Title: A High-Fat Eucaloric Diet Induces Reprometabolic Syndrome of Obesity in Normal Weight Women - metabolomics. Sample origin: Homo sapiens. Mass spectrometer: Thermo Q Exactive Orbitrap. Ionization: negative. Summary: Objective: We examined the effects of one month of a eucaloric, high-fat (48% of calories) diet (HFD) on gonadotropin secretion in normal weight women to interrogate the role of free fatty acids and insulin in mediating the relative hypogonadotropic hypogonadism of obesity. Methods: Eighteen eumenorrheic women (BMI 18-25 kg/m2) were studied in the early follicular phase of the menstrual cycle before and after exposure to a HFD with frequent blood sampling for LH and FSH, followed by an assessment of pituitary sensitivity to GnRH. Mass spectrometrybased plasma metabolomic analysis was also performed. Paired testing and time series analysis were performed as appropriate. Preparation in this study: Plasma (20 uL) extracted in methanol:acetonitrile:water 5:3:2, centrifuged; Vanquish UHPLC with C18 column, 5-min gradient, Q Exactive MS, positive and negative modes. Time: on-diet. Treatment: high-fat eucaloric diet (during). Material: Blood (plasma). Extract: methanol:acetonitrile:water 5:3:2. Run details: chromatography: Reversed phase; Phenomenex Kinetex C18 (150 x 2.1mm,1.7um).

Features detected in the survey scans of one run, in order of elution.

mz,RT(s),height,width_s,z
135.894,114,1.2e5,8,-
595.290,114,1.1e5,2,-
167.071,114,5.3e4,9,-
279.164,114,4.3e5,2,-
136.891,114,3.4e5,8,-
116.932,114,1.4e5,8,-
223.028,114,1.1e5,3,-
379.157,114,7.0e4,2,-
232.979,114,5.7e4,4,-
157.068,114,5.1e4,4,-
141.066,114,4.0e4,4,-
291.200,115,4.2e5,2,1
134.024,115,3.3e5,3,-
211.046,115,2.3e5,2,-
243.160,115,2.0e5,5,-
166.040,115,1.3e5,2,-
241.039,115,9.3e4,3,-
167.037,115,8.5e4,2,-
105.018,115,7.6e4,24,-
449.256,115,5.7e4,7,-
149.009,115,5.0e4,1,-
99.924,115,1.9e5,12,-
375.182,115,1.5e5,2,-
305.161,115,7.7e4,4,-
156.998,115,6.9e4,21,-
378.242,115,4.3e4,3,-
353.201,115,3.4e5,2,1
452.279,115,1.8e5,6,-
526.316,115,9.8e4,8,-
512.299,115,8.7e4,5,-
100.984,115,6.2e4,2,-
162.893,115,4.8e4,2,-
127.075,116,5.9e4,22,-
843.558,116,4.4e4,4,-
172.040,116,1.8e5,3,-
397.227,116,1.7e5,2,-
155.070,116,7.3e4,11,-
254.961,116,5.1e4,3,-
138.019,116,3.1e5,6,-
144.922,116,2.5e5,10,-
313.115,116,2.1e5,4,-
253.094,116,1.9e5,6,-
305.216,116,1.8e5,3,-
115.919,116,1.5e5,13,-
323.190,116,1.3e5,2,-
156.066,116,1.3e5,4,-
136.039,116,1.1e5,3,-
441.253,116,9.8e4,1,-
305.033,116,8.9e4,6,-
609.323,116,8.2e4,5,-
393.172,116,8.0e4,2,-
183.012,116,6.7e4,6,-
581.241,116,6.1e4,3,-
524.300,116,5.2e4,6,-
184.949,116,5.2e4,5,-
122.024,116,4.6e4,5,-
556.326,117,3.8e5,6,-
542.338,117,2.1e5,6,-
208.105,117,2.1e5,7,1
367.216,117,9.3e4,2,-
85.028,117,8.7e4,31,-
720.897,117,8.6e4,1,2
597.305,117,6.8e4,2,-
838.561,117,5.4e4,5,-
100.932,117,4.2e5,11,-
73.028,117,2.7e5,39,-
151.039,117,1.2e5,2,-
760.514,117,6.3e4,6,-
329.197,117,6.0e4,4,-
208.119,117,4.7e4,3,-
277.148,117,4.3e4,3,-
238.102,117,4.3e4,3,-
241.181,117,4.1e4,3,-
162.099,117,2.4e5,6,-
201.149,117,1.4e5,4,-
297.244,117,9.7e4,17,-
284.104,117,6.8e4,3,-
203.046,117,6.5e4,2,-
624.315,117,6.0e4,5,-
156.920,117,5.9e4,8,-
424.199,117,5.6e4,1,-
131.070,117,5.0e4,11,-
287.150,117,4.8e4,3,-
481.314,117,4.3e4,3,-
297.120,118,4.1e5,6,-
810.530,118,3.1e5,7,-
608.319,118,2.2e5,8,-
307.195,118,2.1e5,3,-
622.335,118,1.9e5,5,1
761.583,118,1.4e5,13,1
331.192,118,1.2e5,2,-
612.262,118,1.2e5,6,-
405.192,118,8.6e4,1,-
183.102,118,8.5e4,4,-
479.138,118,7.0e4,1,-
871.692,118,6.0e4,15,-
886.553,118,5.8e4,9,-
530.302,118,5.2e4,5,-
343.071,118,5.1e4,5,-
337.206,118,1.9e5,2,-
602.347,118,1.2e5,5,1
419.248,118,1.2e5,11,-
747.567,118,1.2e5,9,1
636.351,118,1.2e5,8,-
557.329,118,1.2e5,7,-
595.495,118,1.1e5,17,-
500.279,118,1.1e5,13,-
299.260,118,9.2e4,11,-
303.200,118,8.3e4,3,-
373.242,118,7.6e4,12,-
238.097,118,6.8e4,5,-
538.352,118,5.3e4,5,-
251.113,118,5.0e4,4,-
150.001,118,2.9e5,2,-
480.310,118,2.1e5,5,-
786.530,118,1.8e5,7,1
604.363,118,1.2e5,7,1
590.348,118,8.7e4,6,-
371.226,118,6.9e4,15,-
652.384,118,6.0e4,9,-
295.086,118,5.8e4,4,-
327.218,118,5.7e4,9,-
225.113,118,5.6e4,8,-
199.133,119,1.7e5,4,-
381.232,119,1.3e5,2,-
588.331,119,1.0e5,5,-
433.263,119,8.3e4,12,-
81.044,119,7.6e4,5,-
353.217,119,7.2e4,3,-
333.210,119,6.9e4,12,-
842.554,119,6.7e4,6,-
253.145,119,6.5e4,3,-
300.100,119,6.0e4,11,-
291.164,119,4.8e4,5,-
108.005,119,4.7e4,6,-
91.842,119,4.6e4,13,-
298.121,119,3.9e4,3,-
257.176,119,1.7e5,5,-
321.211,119,1.0e5,2,-
504.310,119,7.7e4,5,-
425.258,119,6.9e4,1,-
357.087,119,5.2e4,6,-
143.020,119,4.7e4,10,-
125.023,119,4.4e4,6,-
811.534,119,1.6e5,9,-
580.327,119,1.4e5,5,1
351.220,119,1.0e5,3,-
277.145,119,9.7e4,3,-
375.258,119,7.3e4,18,-
636.262,119,5.4e4,7,-
371.084,119,4.7e4,4,-
152.034,120,1.2e5,3,-
885.551,120,1.1e5,11,-
664.383,120,5.4e4,9,-
335.223,120,5.0e4,2,-
133.059,120,4.6e4,5,-
200.094,120,8.8e4,6,-
185.082,120,8.3e4,9,-
802.561,120,2.1e5,25,-
199.170,120,1.6e5,7,-
473.283,120,1.3e5,3,-
269.176,120,8.4e4,12,-
419.230,120,6.4e4,6,-
660.351,120,6.3e4,5,-
806.591,120,6.2e4,15,-
717.528,120,5.5e4,8,-
528.274,120,4.4e4,2,-
311.014,120,4.0e4,6,-
804.577,121,1.5e5,26,-
632.319,121,1.4e5,6,-
343.213,121,1.4e5,4,-
646.335,121,9.7e4,7,-
524.148,121,5.2e4,5,-
829.574,121,5.0e4,12,-
281.140,121,4.5e4,6,-
778.561,121,2.3e5,23,-
270.208,121,1.7e5,3,-
894.549,121,6.4e4,13,-
417.232,121,5.9e4,11,-
300.102,121,5.3e4,4,-
262.976,121,5.1e4,10,-
599.321,121,4.8e4,3,-
666.400,121,4.6e4,9,-
160.935,121,4.5e4,5,-
478.295,121,3.7e5,4,1
265.181,121,1.2e5,3,-
211.127,121,1.0e5,11,-
497.129,121,6.1e4,5,-
268.192,121,5.0e4,5,-
633.322,122,3.5e4,4,-
313.121,122,9.3e4,3,-
305.180,122,5.5e4,8,-
215.165,122,2.5e5,11,-
503.109,122,2.5e5,9,1
297.047,122,2.1e5,2,-
853.580,122,1.3e5,23,1
337.239,122,9.1e4,3,-
223.020,122,6.5e4,20,-
507.158,122,6.1e4,6,-
315.058,122,6.1e4,2,-
281.176,122,5.8e4,8,-
144.110,123,2.5e5,5,-
153.091,123,2.5e5,4,-
209.118,123,2.3e5,7,-
125.096,123,7.3e4,3,-
501.112,123,6.0e4,14,-
215.051,123,1.4e5,3,-
626.347,123,8.0e4,7,-
612.332,123,7.1e4,7,-
521.119,123,6.5e4,7,-
638.369,123,6.3e4,11,-
248.961,123,6.1e4,11,-
431.248,123,5.4e4,10,-
680.415,123,3.9e4,4,-
191.107,123,1.6e5,8,-
392.291,123,5.0e4,2,-
291.160,124,6.5e4,4,-
319.195,124,5.1e4,7,-
311.118,124,1.4e5,8,-
155.107,124,1.1e5,7,-
552.332,124,9.3e4,8,-
299.187,124,9.2e4,4,-
451.307,124,6.5e4,2,-
538.316,124,6.2e4,7,-
297.280,125,3.9e4,3,-
224.027,125,2.1e5,2,-
225.025,125,1.9e5,2,-
285.066,125,1.7e5,2,-
431.177,125,1.6e5,4,-
91.021,125,8.9e4,2,-
272.187,125,5.9e4,2,-
487.198,125,4.0e4,4,-
286.203,125,1.6e5,3,-
226.181,125,7.7e4,2,-
465.305,126,3.8e5,3,1
131.035,126,3.5e5,1,-
161.082,126,2.2e5,1,-
104.024,126,2.1e5,1,-
177.077,126,2.0e5,1,-
108.055,126,1.9e5,2,-
271.192,126,1.4e5,4,-
125.054,126,5.6e4,5,-
195.138,126,4.6e4,2,-
98.043,126,4.3e4,9,-
121.059,126,4.3e4,3,-
596.498,126,4.0e4,5,-
566.347,126,2.3e5,11,1
359.263,126,2.3e5,8,-
425.131,126,1.1e5,14,-
524.279,126,7.1e4,5,-
233.155,126,4.1e4,5,-
371.139,126,3.7e5,7,1
580.363,126,3.7e5,9,1
468.192,126,3.5e5,11,-
277.145,126,1.5e5,3,-
421.149,126,1.4e5,13,-
803.565,126,1.2e5,17,-
365.183,126,1.0e5,9,-
820.607,126,9.1e4,32,-
420.153,126,8.1e4,13,-
295.192,126,7.9e4,5,-
830.593,126,7.3e4,18,-
164.950,126,7.3e4,2,-
119.034,127,4.3e5,29,-
167.107,127,3.4e5,3,-
283.192,127,2.7e5,12,-
497.169,127,6.4e4,6,-
379.198,127,5.8e4,6,-
446.140,127,5.4e4,9,-
112.986,127,5.3e4,3,-
389.237,127,5.1e4,18,-
908.565,127,4.5e4,8,-
361.242,127,4.2e4,2,-
295.228,127,3.7e4,3,-
282.208,127,3.0e5,5,1
385.171,127,1.5e5,9,-
239.165,127,8.3e4,5,-
102.955,127,7.8e4,23,-
353.184,127,6.7e4,7,-
367.171,127,5.6e4,5,-
359.119,127,5.6e4,6,-
256.847,127,5.1e4,7,-
377.273,127,4.9e4,4,-
436.283,127,4.8e4,6,-
444.198,127,3.3e5,7,-
403.253,127,3.2e5,9,-
419.152,127,3.2e5,14,-
469.193,127,1.2e5,11,-
407.283,127,8.6e4,20,-
339.236,127,8.5e4,21,-
422.258,127,6.7e4,7,-
347.226,127,5.2e4,7,-
467.208,127,4.7e4,5,-
793.581,128,1.6e5,25,-
448.169,128,8.5e4,11,-
181.123,128,4.3e4,1,-
205.123,129,5.7e4,2,-
310.211,129,5.4e4,3,-
319.177,129,5.1e4,10,-
794.583,129,4.5e4,3,-
417.268,129,3.5e5,14,1
211.134,129,2.8e5,3,-
828.569,129,1.8e5,24,-
819.596,129,1.2e5,26,-
297.207,129,9.5e4,5,-
868.602,129,9.1e4,20,-
435.279,129,8.9e4,17,-
367.199,129,7.7e4,7,-
371.066,129,7.6e4,2,-
329.234,129,5.0e4,4,-
790.563,129,4.9e4,9,-
213.149,129,3.1e5,3,-
421.263,129,9.7e4,16,-
229.181,130,2.9e5,6,1
852.577,130,2.7e5,25,-
309.208,130,2.6e5,5,-
357.247,130,1.3e5,14,-
283.110,130,9.8e4,4,-
285.208,130,3.0e5,3,-
504.165,130,2.4e5,10,-
850.561,130,2.1e5,25,-
490.149,130,2.0e5,10,-
433.152,130,1.8e5,8,-
447.171,130,1.8e5,12,-
225.111,130,1.6e5,2,-
487.420,130,1.3e5,2,-
368.163,130,1.2e5,8,-
463.329,130,9.6e4,2,-
116.931,130,8.5e4,4,-
371.244,130,8.0e4,6,-
213.186,130,7.7e4,22,-
587.239,130,6.2e4,2,-
845.612,130,5.9e4,8,-
241.181,130,2.3e5,8,-
255.100,130,7.4e4,2,-
187.081,130,6.8e4,3,-
241.085,130,6.5e4,2,-
197.097,131,6.2e4,1,-
327.218,131,6.0e4,7,-
174.078,131,2.6e5,3,-
210.078,131,2.1e5,4,-
216.089,131,1.6e5,4,-
91.020,131,9.2e4,2,-
228.089,131,8.8e4,4,-
428.874,131,8.7e4,2,-
187.073,131,7.3e4,3,-
445.369,131,6.8e4,8,-
176.057,131,6.4e4,2,-
158.054,131,6.3e4,3,-
158.975,131,5.6e4,3,-
201.078,131,1.2e5,4,-
175.098,131,9.2e4,3,-
215.105,131,8.9e4,3,-
251.105,131,8.5e4,3,-
226.110,131,7.5e4,3,-
110.071,131,7.5e4,2,-
215.094,131,5.3e4,2,-
297.048,132,2.7e5,2,-
90.008,132,2.0e5,3,-
253.181,132,1.6e5,2,-
106.036,132,1.5e5,4,-
225.149,132,1.1e5,3,-
421.300,132,1.1e5,16,-
106.036,132,1.0e5,2,-
481.266,132,9.6e4,10,-
134.054,132,8.4e4,3,-
316.075,132,7.8e4,1,-
129.029,132,7.3e4,2,-
835.535,132,6.6e4,2,-
405.250,132,6.1e4,11,-
241.075,132,5.3e4,2,-
816.577,132,3.0e5,27,1
842.586,132,2.7e5,24,-
818.592,132,2.6e5,23,-
865.581,132,2.3e5,17,-
427.182,132,1.5e5,11,-
431.177,132,1.4e5,4,-
411.385,132,1.3e5,4,-
359.084,132,1.2e5,2,-
505.160,132,1.1e5,10,-
343.268,132,1.0e5,20,-
805.580,132,1.0e5,18,-
491.144,132,9.6e4,10,-
445.193,132,8.0e4,4,-
93.399,132,6.8e4,24,-
329.234,132,5.4e4,2,-
199.170,133,4.4e4,3,-
257.176,133,3.3e5,2,-
323.223,133,8.3e4,5,-
792.578,134,3.2e5,26,-
390.277,134,1.1e5,21,-
846.623,134,6.1e4,7,-
864.577,134,3.3e5,19,-
315.254,134,1.2e5,5,-
844.609,134,1.1e5,16,-
843.591,134,7.1e4,19,-
158.975,134,5.8e4,4,-
522.391,134,5.4e4,4,-
453.323,134,2.0e5,3,-
299.223,134,1.1e5,5,-
